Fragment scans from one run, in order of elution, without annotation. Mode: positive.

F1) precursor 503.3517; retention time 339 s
[503.3527,999];
[501.3347,180];
[501.2768,97];
[399.1479,26];
[417.1589,26];
[500.1846,16];
[501.1999,15];
[435.1769,11];
[345.2020,11];
[369.1958,10];
[109.1006,9];
[151.1092,8];
[381.1430,8];
[347.1841,8];
[247.0828,8];
[347.2114,8];
[135.1158,8];
[267.1538,7];
[235.0921,7];
[301.0999,7];
[349.1927,7];
[389.1986,7];
[500.2702,7];
[261.1053,7];
[149.0939,6];
[485.2814,6];
[149.0599,6];
[121.0993,6];
[277.0023,6];
[500.3088,6];
[263.0800,6];
[455.1945,6];
[163.1092,5];
[418.1660,5];
[249.1445,5];
[317.1684,5]

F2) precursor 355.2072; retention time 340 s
[355.2063,999];
[149.0596,156];
[209.0783,123];
[353.2226,120];
[191.0668,115];
[353.1955,111];
[105.0314,73];
[259.1215,71];
[335.1823,60];
[147.0432,54];
[107.0850,52];
[263.0800,49];
[231.0888,44];
[245.0707,43];
[259.0840,39];
[155.0369,36];
[210.0833,36];
[105.0684,35];
[271.0837,34];
[147.1143,33];
[99.0820,32];
[235.0837,31];
[257.0675,31];
[257.1027,31];
[229.0749,31];
[125.0957,31];
[197.0462,30];
[215.0217,29];
[261.1004,29];
[93.0696,28];
[203.0591,28];
[135.1189,28];
[91.0547,28];
[109.0618,27];
[137.1332,27];
[243.0879,26]

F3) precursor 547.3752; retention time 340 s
[547.3765,999];
[545.3490,221];
[337.1004,24];
[544.3279,17];
[233.0775,14];
[189.1100,13];
[125.0941,11];
[193.1188,9];
[107.0853,9];
[431.2746,9];
[307.1853,9];
[191.1004,8];
[261.1090,8];
[267.1552,8];
[301.0917,8];
[527.3105,7];
[387.2435,7];
[431.2313,7];
[151.1125,7];
[109.1011,7];
[333.1633,7];
[491.2531,7];
[319.1880,7];
[195.1005,6];
[338.1102,6];
[173.1300,6];
[335.1806,6];
[487.2989,6];
[227.1317,6];
[123.0792,6];
[249.1507,6];
[333.2007,6];
[151.0727,5];
[291.1551,5];
[449.2879,5];
[529.3090,5]

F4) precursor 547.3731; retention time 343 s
[547.3721,999];
[545.3514,312];
[337.1037,33];
[544.3320,18];
[149.0957,15];
[233.0774,12];
[431.2756,12];
[267.1570,11];
[544.2764,11];
[125.0945,10];
[335.1837,10];
[245.1366,10];
[109.1012,10];
[189.1113,9];
[119.0835,9];
[429.2608,9];
[193.1198,8];
[335.2173,8];
[249.1443,8];
[261.1106,8];
[279.1510,8];
[277.1713,8];
[227.1256,7];
[263.0828,7];
[333.1727,7];
[123.0803,7];
[151.0738,7];
[247.0818,7];
[529.3514,7];
[351.2089,7];
[191.1037,7];
[473.2839,7];
[487.3087,7];
[431.2370,7];
[333.2018,7];
[347.1800,6]

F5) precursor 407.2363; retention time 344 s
[407.2367,999];
[405.2219,559];
[405.2556,373];
[263.0802,98];
[247.0820,93];
[125.0951,84];
[245.0677,73];
[379.1395,69];
[275.0781,61];
[249.1458,59];
[215.0589,58];
[135.0782,55];
[149.0976,54];
[231.0567,54];
[229.0754,51];
[159.1176,46];
[301.0948,44];
[97.0994,44];
[121.1012,43];
[123.0817,41];
[383.1673,41];
[285.0971,41];
[161.1309,40];
[209.0721,39];
[105.0751,38];
[131.0819,38];
[241.0725,38];
[206.0881,38];
[243.0497,37];
[105.0325,36];
[145.0936,34];
[147.1163,34];
[283.0802,34];
[319.0923,34];
[369.1895,34];
[380.1469,34]

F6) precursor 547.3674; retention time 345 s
[547.3668,999];
[545.3562,478];
[337.1005,52];
[544.3300,40];
[125.0957,20];
[95.0855,17];
[261.1081,17];
[227.1246,17];
[233.0758,17];
[279.1543,13];
[249.1468,13];
[293.2059,13];
[189.1097,13];
[345.1645,12];
[431.2715,12];
[371.2108,12];
[289.1400,12];
[133.0994,11];
[365.1627,11];
[338.1057,11];
[149.0595,10];
[307.1825,10];
[545.1986,10];
[487.3049,10];
[293.1668,10];
[305.1705,10];
[245.0674,10];
[191.1034,10];
[321.1668,10];
[429.2625,10];
[544.2713,10];
[193.1185,9];
[403.2427,9];
[431.2355,9];
[225.1059,9];
[433.2174,9]

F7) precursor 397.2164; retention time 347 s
[397.2178,999];
[371.2063,382];
[395.1076,379];
[369.1931,324];
[395.2355,289];
[353.1962,257];
[247.0845,190];
[351.1850,179];
[395.2089,171];
[209.1150,157];
[119.0832,148];
[335.1869,146];
[395.1511,146];
[201.1468,130];
[173.0793,127];
[229.0728,124];
[109.1013,120];
[245.0656,116];
[197.0782,110];
[125.0954,100];
[163.1120,96];
[347.1713,89];
[263.0810,89];
[259.0817,87];
[155.0713,86];
[259.1200,86];
[261.0971,83];
[107.0841,80];
[137.0596,80];
[389.2176,78];
[93.0693,77];
[372.2067,72];
[135.0800,71];
[329.1622,71];
[249.0612,70];
[97.0648,70]

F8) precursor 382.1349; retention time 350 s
[213.0343,999];
[382.1295,986];
[379.2728,407];
[355.1761,383];
[380.2861,340];
[245.0671,332];
[293.2082,321];
[247.0811,277];
[259.0839,249];
[263.0776,245];
[380.2035,232];
[335.1450,213];
[356.1796,197];
[195.0025,191];
[291.1908,188];
[107.0859,183];
[123.1145,167];
[261.0923,154];
[149.0011,152];
[353.2119,152];
[259.1713,146];
[125.0937,143];
[380.2485,135];
[193.1185,131];
[95.0849,128];
[275.1975,128];
[227.0564,124];
[371.1986,124];
[337.1667,122];
[159.1177,117];
[335.1997,110];
[214.0378,109];
[147.1163,106];
[95.0483,104];
[119.0880,104];
[226.1182,104]

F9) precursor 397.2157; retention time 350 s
[247.0831,999];
[397.2145,806];
[371.2075,588];
[369.1905,571];
[351.1815,546];
[353.1942,488];
[231.0893,458];
[229.0741,386];
[395.2334,326];
[261.0979,250];
[395.1663,239];
[217.0717,210];
[370.1931,205];
[213.0766,189];
[355.1799,159];
[333.1705,156];
[335.1869,152];
[394.2637,152];
[372.2081,147];
[263.0745,140];
[137.0603,131];
[203.0568,128];
[354.2037,128];
[125.0584,120];
[163.1116,120];
[245.0686,119];
[285.0971,117];
[243.0882,116];
[209.1122,115];
[255.0847,111];
[159.1177,111];
[273.0973,108];
[241.0681,107];
[387.2087,107];
[259.0824,104];
[123.1144,104]

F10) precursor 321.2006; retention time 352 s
[321.2003,999];
[154.9305,108];
[319.1864,98];
[317.1569,84];
[259.1667,74];
[172.9412,66];
[299.1497,63];
[190.9551,59];
[263.0753,58];
[245.0649,52];
[217.0741,51];
[247.0834,50];
[227.0611,49];
[176.0808,47];
[107.0846,45];
[135.0813,45];
[221.1122,43];
[136.9198,43];
[229.0738,42];
[193.0837,40];
[93.0688,38];
[85.0656,37];
[167.1035,36];
[159.1166,34];
[109.1016,33];
[267.0983,33];
[209.0703,33];
[261.1768,31];
[171.0290,30];
[179.1071,29];
[208.9610,29];
[121.0987,28];
[95.0849,28];
[259.0793,28];
[97.0624,28];
[133.1029,28]

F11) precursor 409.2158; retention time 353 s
[409.2181,999];
[407.2363,879];
[209.0753,408];
[201.1454,146];
[263.0758,125];
[369.1927,125];
[249.1416,119];
[247.0816,92];
[245.0688,81];
[383.1684,65];
[133.0989,62];
[365.1614,59];
[353.1987,58];
[109.0997,56];
[107.0849,55];
[265.0959,50];
[229.0758,49];
[273.0968,46];
[95.0849,45];
[123.0809,45];
[213.0408,45];
[231.0465,43];
[227.0574,43];
[406.2412,43];
[351.1763,42];
[343.1614,41];
[131.0818,40];
[285.0952,40];
[149.0962,40];
[233.0647,39];
[93.0704,39];
[125.0574,39];
[207.0595,38];
[121.0996,38];
[243.1050,38];
[105.0689,37]

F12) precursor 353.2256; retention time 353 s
[351.2114,999];
[353.2234,434];
[247.0826,210];
[335.1857,165];
[119.0831,143];
[245.0681,115];
[333.1723,99];
[259.0815,95];
[229.0724,88];
[95.0872,86];
[311.1215,79];
[217.0691,76];
[125.0959,75];
[285.1020,74];
[291.1906,74];
[189.0396,72];
[231.0881,71];
[333.2026,71];
[149.1292,67];
[227.0580,66];
[109.0993,65];
[336.1889,62];
[165.1261,62];
[135.1146,56];
[205.1158,56];
[207.1343,56];
[149.0946,56];
[181.1182,56];
[255.0835,56];
[263.0829,54];
[334.1718,52];
[267.0824,51];
[261.0972,51];
[81.0697,50];
[247.0585,50];
[105.0698,49]

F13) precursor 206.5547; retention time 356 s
[105.0329,999];
[197.0098,874];
[178.9994,615];
[160.9893,329];
[95.0479,166];
[77.0376,123];
[116.9994,71];
[198.0122,71];
[84.9591,69];
[180.0029,63];
[199.0565,40];
[119.0324,32];
[106.0371,32];
[174.9859,31];
[189.0438,26];
[56.9682,26];
[155.0374,25];
[193.0391,24];
[200.9996,23];
[147.9836,22];
[181.0325,21]

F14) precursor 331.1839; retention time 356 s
[149.0578,999];
[105.0325,485];
[215.0198,201];
[197.0097,145];
[150.0612,102];
[178.9992,86];
[160.9898,42];
[285.0617,33];
[106.0358,29];
[267.0500,27];
[247.0825,19];
[95.0478,16];
[77.0385,16];
[233.0294,12];
[331.1859,10];
[229.0725,10]

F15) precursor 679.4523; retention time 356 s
[679.4521,999];
[337.1006,436];
[365.1312,262];
[365.2251,223];
[367.2040,156];
[365.1960,87];
[677.4333,87];
[338.1041,83];
[366.2288,66];
[363.2074,52];
[366.1335,52];
[363.1177,42];
[334.0934,39];
[149.0572,31];
[368.2050,25];
[249.1418,22];
[619.2149,22];
[385.1860,22];
[366.1925,20];
[676.4296,15];
[335.2119,15];
[249.1072,13];
[364.1240,12];
[105.0327,12];
[383.1662,12];
[364.1783,12];
[211.0920,11];
[469.0432,10];
[364.2130,10];
[339.1078,10];
[362.2019,10];
[620.2195,9];
[369.2530,9];
[335.0957,9];
[361.1952,8];
[369.2062,8]

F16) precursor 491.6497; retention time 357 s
[334.0923,999];
[149.0577,665];
[105.0322,439];
[475.1005,354];
[371.0756,153];
[335.0949,137];
[476.1042,101];
[215.0196,101];
[389.0856,97];
[285.0606,87];
[267.0504,80];
[197.0093,79];
[150.0611,71];
[178.9990,56];
[345.0601,39];
[106.0355,36];
[372.0786,33];
[273.0743,29];
[160.9886,28];
[249.0401,24];
[336.0897,24];
[477.1064,23];
[390.0894,20];
[286.0642,13];
[268.0543,10]

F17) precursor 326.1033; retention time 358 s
[149.0576,999];
[105.0323,769];
[199.0424,171];
[225.0571,97];
[150.0607,89];
[181.0319,60];
[303.0693,59];
[106.0359,54];
[207.0480,53];
[200.0456,35];
[95.0482,33];
[77.0388,26];
[201.0395,22];
[251.0734,21];
[285.0578,19];
[226.0582,18];
[163.0215,16];
[109.1003,15];
[304.0724,13];
[164.0271,13];
[269.0854,12];
[311.0735,12];
[227.0541,12]

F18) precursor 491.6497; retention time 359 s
[334.0919,999];
[149.0575,667];
[105.0321,435];
[475.1000,353];
[371.0755,149];
[335.0947,133];
[215.0194,103];
[389.0855,98];
[476.1036,96];
[285.0602,87];
[197.0093,82];
[267.0501,78];
[150.0609,71];
[178.9991,56];
[345.0600,38];
[106.0355,36];
[372.0792,32];
[273.0737,28];
[160.9890,28];
[477.1051,23];
[249.0398,23];
[336.0891,22];
[390.0888,20];
[286.0638,11];
[268.0537,10]

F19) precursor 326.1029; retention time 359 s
[149.0574,999];
[105.0323,760];
[199.0418,164];
[225.0576,95];
[150.0618,83];
[181.0313,56];
[303.0665,50];
[106.0353,47];
[207.0458,47];
[95.0472,35];
[77.0390,27];
[226.0597,21];
[200.0427,19];
[201.0410,18];
[269.0823,16];
[311.0738,15];
[285.0591,14];
[251.0730,14];
[95.0849,12];
[182.0362,12];
[227.0547,12];
[173.0182,10];
[163.0238,10]

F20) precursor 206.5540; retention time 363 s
[197.0092,999];
[105.0331,945];
[178.9992,583];
[95.0479,280];
[160.9888,245];
[77.0383,120];
[106.0380,78];
[116.9985,69];
[56.9660,40];
[198.0123,40];
[150.9866,30];
[183.9988,28];
[118.0009,27];
[199.0453,27];
[201.0031,23];
[95.0837,19];
[199.0130,17];
[179.9997,16];
[202.0132,16]

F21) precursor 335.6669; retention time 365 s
[105.0321,999];
[149.0578,875];
[215.0197,549];
[197.0095,374];
[247.0822,374];
[150.0616,271];
[231.0879,234];
[178.9988,208];
[325.2024,189];
[229.0728,186];
[217.0711,173];
[95.0847,170];
[261.0999,165];
[285.0588,150];
[319.1906,141];
[333.1969,130];
[106.0351,122];
[173.0474,117];
[93.0686,117];
[109.0998,114];
[213.0783,109];
[83.0848,103];
[243.0868,100];
[259.1184,100];
[160.9905,97];
[121.1006,94];
[267.0516,93];
[203.0566,88];
[133.0984,82];
[147.1133,81];
[199.0623,81];
[119.0851,80];
[107.0854,79];
[245.0684,75];
[95.0482,74];
[191.0567,71]

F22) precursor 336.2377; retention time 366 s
[105.0318,999];
[149.0573,837];
[215.0202,527];
[247.0802,317];
[197.0116,316];
[245.0665,314];
[325.2008,253];
[231.0882,235];
[261.0958,190];
[160.9880,175];
[245.1044,159];
[81.0701,158];
[285.0600,157];
[107.0843,156];
[178.9970,148];
[150.0611,146];
[263.0794,145];
[217.0741,135];
[95.0479,126];
[95.0844,119];
[334.2004,117];
[106.0367,115];
[93.0677,111];
[229.0710,110];
[199.0623,104];
[91.0541,101];
[83.0865,100];
[267.0464,100];
[123.1160,100];
[147.1133,100];
[213.0762,98];
[79.0540,97];
[201.0754,96];
[227.0569,93];
[131.0833,92];
[161.1311,90]

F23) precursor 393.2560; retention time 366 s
[393.2552,999];
[391.2398,140];
[373.2228,139];
[355.2093,131];
[391.2075,100];
[245.0642,83];
[263.0783,68];
[227.0547,46];
[107.0856,37];
[309.1705,36];
[335.1833,35];
[127.1101,33];
[125.0955,33];
[353.1971,32];
[247.0815,31];
[319.0992,29];
[246.1428,25];
[163.1120,25];
[161.1303,24];
[121.0981,24];
[109.1004,23];
[131.0855,23];
[149.0564,23];
[157.0995,22];
[369.1862,22];
[128.1118,22];
[261.0965,22];
[119.0836,22];
[337.1008,22];
[126.0967,21];
[217.0722,21];
[246.0699,21];
[243.0949,20];
[371.2097,20];
[145.1020,19];
[257.1023,19]

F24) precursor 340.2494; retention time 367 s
[338.1038,999];
[105.0321,413];
[163.0742,265];
[245.0651,244];
[263.0768,142];
[227.0562,137];
[215.0200,130];
[340.2521,110];
[337.0990,107];
[338.2275,87];
[265.1338,76];
[149.0568,74];
[189.0402,71];
[121.0271,69];
[283.1143,60];
[121.0980,58];
[151.1122,55];
[149.1313,54];
[125.0930,53];
[105.0665,52];
[109.1023,52];
[197.0097,51];
[338.0619,51];
[199.0624,51];
[217.0718,51];
[178.9963,50];
[95.0837,47];
[283.0855,47];
[327.1778,46];
[95.0479,45];
[107.0814,45];
[211.0900,45];
[207.0493,44];
[333.1674,44];
[257.1501,43];
[219.0899,42]

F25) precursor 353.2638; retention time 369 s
[233.0749,999];
[261.2179,429];
[107.0840,335];
[121.1006,293];
[135.1149,283];
[93.0691,268];
[95.0848,265];
[337.2013,255];
[149.1295,245];
[81.0689,227];
[243.2072,201];
[131.0844,198];
[145.0998,198];
[351.2082,190];
[247.0826,178];
[173.1292,164];
[163.1454,161];
[109.0996,155];
[147.1140,150];
[105.0685,147];
[159.1153,128];
[261.0976,125];
[91.0531,108];
[67.0558,107];
[161.1311,105];
[229.0717,102];
[234.0762,102];
[79.0540,101];
[133.0982,97];
[119.0844,95];
[243.0887,94];
[291.2254,89];
[187.1453,82];
[223.1676,81];
[233.2240,78];
[177.1634,76]

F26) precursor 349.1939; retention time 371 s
[349.1946,999];
[233.0745,647];
[95.0836,337];
[93.0675,240];
[105.0329,215];
[107.0846,212];
[145.0997,200];
[347.2147,182];
[149.1306,175];
[247.0812,172];
[215.0216,166];
[261.2197,165];
[261.0973,162];
[229.0701,157];
[121.0990,154];
[109.0983,151];
[149.0565,135];
[121.0263,130];
[81.0690,123];
[91.0522,119];
[133.1000,108];
[217.0743,108];
[337.2022,107];
[313.1604,105];
[243.0857,104];
[197.0092,101];
[165.0522,101];
[347.1816,97];
[179.1399,95];
[151.1082,94];
[135.1149,91];
[243.2090,87];
[245.0658,80];
[227.0523,78];
[147.1155,77];
[161.1294,77]

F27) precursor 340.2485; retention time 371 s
[338.1044,999];
[340.2500,998];
[338.2339,854];
[215.0208,824];
[105.0322,796];
[197.0089,572];
[163.0727,562];
[178.9997,517];
[121.0267,492];
[245.0671,348];
[149.0572,317];
[337.2014,308];
[261.0971,283];
[267.0512,270];
[313.1688,247];
[243.0874,230];
[247.0811,228];
[107.0836,210];
[337.0980,200];
[95.0840,193];
[91.0558,188];
[263.0760,179];
[160.9900,178];
[121.1010,166];
[285.0627,166];
[227.0547,155];
[229.0710,149];
[149.0945,148];
[163.1072,140];
[215.0555,136];
[123.0799,130];
[135.1195,129];
[93.0691,126];
[233.0266,122];
[203.0569,121];
[109.0987,119]

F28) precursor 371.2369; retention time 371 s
[369.2573,999];
[355.2101,993];
[215.0176,743];
[149.0560,486];
[247.0824,473];
[197.0109,462];
[261.0997,460];
[277.2131,340];
[263.0778,334];
[295.2265,270];
[178.9993,258];
[107.0829,257];
[233.0648,241];
[81.0694,235];
[151.1123,228];
[159.1139,215];
[133.0994,198];
[229.0689,193];
[105.0324,184];
[109.0988,179];
[105.0689,174];
[245.0662,170];
[145.0964,168];
[337.2031,168];
[231.0528,161];
[127.1095,157];
[160.9888,154];
[201.0412,151];
[267.0594,151];
[125.0959,147];
[356.2093,142];
[351.1837,141];
[119.0825,139];
[217.0689,138];
[97.1010,136];
[121.0987,135]

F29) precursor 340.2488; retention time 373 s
[338.1049,999];
[340.2482,742];
[105.0327,620];
[338.2327,476];
[163.0722,329];
[331.1777,234];
[215.0194,215];
[245.0694,173];
[313.1616,157];
[337.1977,154];
[123.0800,132];
[95.0845,122];
[121.0982,122];
[337.2296,122];
[107.0858,120];
[97.0974,119];
[147.1147,116];
[231.0857,115];
[261.0994,113];
[121.0281,108];
[81.0683,103];
[337.1010,101];
[247.0793,98];
[285.0970,96];
[217.0705,93];
[135.1134,92];
[295.1563,89];
[109.1011,86];
[233.0652,86];
[178.9995,84];
[237.1017,82];
[263.0824,82];
[209.1092,75];
[325.1996,75];
[265.1016,75];
[243.0828,73]

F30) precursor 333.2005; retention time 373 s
[149.0577,999];
[105.0320,490];
[247.0823,364];
[233.0652,278];
[261.0959,238];
[229.0698,174];
[215.0214,168];
[333.1996,162];
[150.0604,149];
[215.0570,126];
[81.0691,94];
[217.0709,91];
[331.1782,89];
[243.0885,83];
[325.2049,76];
[121.0996,74];
[285.0609,72];
[187.0604,70];
[197.0099,68];
[123.1155,66];
[95.0839,64];
[231.0900,63];
[106.0365,62];
[133.0982,62];
[141.1262,51];
[107.0846,48];
[245.0671,46];
[119.0856,45];
[234.0679,45];
[121.0263,44];
[287.1127,41];
[293.2069,41];
[93.0690,39];
[83.0864,39];
[91.0529,38];
[109.0959,37]

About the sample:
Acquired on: impact
Run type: blank
Method: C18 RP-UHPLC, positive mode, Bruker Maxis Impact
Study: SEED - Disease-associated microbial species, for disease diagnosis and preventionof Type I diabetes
